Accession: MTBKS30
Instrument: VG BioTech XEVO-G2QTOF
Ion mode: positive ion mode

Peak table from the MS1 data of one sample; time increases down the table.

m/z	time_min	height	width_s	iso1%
509.185	5.83	5.2e2	2	-
1121.389	5.83	4.6e2	1	-
651.179	5.83	4.4e2	1	-
1039.401	5.83	6.3e2	1	-
1140.424	5.83	3.8e2	1	-
581.197	5.83	3.4e2	1	-
1140.332	5.83	4.8e2	1	66
749.142	5.83	3.4e2	1	55
486.206	5.84	4.0e2	1	-
1121.341	5.84	8.3e2	1	-
459.170	5.84	4.8e2	2	-
581.212	5.84	5.7e2	2	-
1021.417	5.84	5.5e2	1	-
747.141	5.84	6.8e2	1	-
1217.366	5.84	4.1e2	1	-
563.196	5.85	7.6e2	3	-
563.187	5.85	7.4e2	1	-
1218.308	5.85	6.7e2	1	81
591.164	5.85	3.8e2	1	-
503.202	5.85	6.5e2	2	-
570.236	5.85	4.6e2	2	-
1023.391	5.85	3.9e2	2	-
493.184	5.85	7.4e2	1	-
1141.365	5.85	5.2e2	2	-
459.177	5.85	5.0e2	1	-
509.175	5.85	4.5e2	1	-
648.294	5.85	4.3e2	2	-
749.119	5.86	3.8e2	4	-
1022.406	5.86	6.6e2	1	-
1022.373	5.86	8.4e2	1	-
747.138	5.86	7.2e2	4	30
513.207	5.86	8.4e2	1	-
648.283	5.87	3.8e2	1	32
510.184	5.87	3.4e2	1	-
459.163	5.87	1.0e3	4	-
1040.379	5.87	4.4e2	0	-
1022.431	5.87	3.4e2	2	-
527.191	5.87	4.8e2	4	-
486.207	5.87	3.5e2	1	-
509.180	5.87	7.4e2	2	-
1022.362	5.87	3.7e2	1	43
591.139	5.87	3.5e2	1	-
527.199	5.88	5.2e2	1	24
563.202	5.88	4.9e2	1	-
465.196	5.88	3.8e2	2	-
652.194	5.88	3.7e2	1	-
1219.302	5.88	3.6e2	1	-
539.203	5.88	5.3e2	1	-
485.216	5.89	9.2e2	1	-
530.225	5.89	6.2e2	1	-
1040.399	5.89	4.9e2	2	-
486.202	5.89	3.4e2	2	-
591.159	5.89	3.7e2	3	-
1122.368	5.89	3.7e2	1	-
1218.338	5.89	5.3e2	1	-
485.220	5.90	6.7e2	1	-
158.959	5.90	3.4e2	1	-
531.210	5.90	8.4e2	2	-
1021.378	5.90	8.0e2	1	-
1039.404	5.91	6.8e2	1	-
749.131	5.91	5.2e2	1	-
632.289	5.91	3.4e2	1	54
612.164	5.91	9.7e2	2	-
513.196	5.91	3.9e2	2	-
747.151	5.91	3.8e2	1	-
509.181	5.91	3.4e2	2	-
1121.352	5.92	5.7e2	1	-
509.189	5.92	3.3e2	1	-
651.196	5.92	6.6e2	1	-
1139.392	5.92	9.9e2	2	-
1120.373	5.92	9.2e2	2	-
459.159	5.92	5.0e2	1	-
567.217	5.93	3.6e2	1	-
158.959	5.93	3.9e2	2	-
892.429	5.93	3.5e2	2	-
625.366	5.93	3.5e2	1	-
564.212	5.94	4.4e2	1	-
927.448	5.94	3.5e2	2	87
661.398	5.94	7.1e2	2	-
644.377	5.95	4.5e2	2	-
485.203	5.95	4.9e2	1	14
565.199	5.95	4.4e2	2	-
650.200	5.95	7.0e2	1	-
1138.327	5.95	3.8e2	1	-
891.457	5.95	5.1e2	1	75
625.386	5.95	5.0e2	1	-
644.401	5.95	4.1e2	2	51
163.038	5.96	5.5e2	2	-
529.198	5.96	5.8e2	1	-
163.042	5.96	4.2e2	2	-
158.959	5.96	7.0e2	1	-
643.372	5.97	7.2e2	1	-
565.185	5.97	3.4e2	1	-
511.181	5.97	5.5e2	1	-
600.283	5.97	3.9e2	1	-
611.158	5.98	9.2e2	1	-
643.392	5.98	6.6e2	2	-
564.199	5.98	9.8e2	3	-
112.018	5.98	6.9e2	2	-
611.169	5.99	7.8e2	1	-
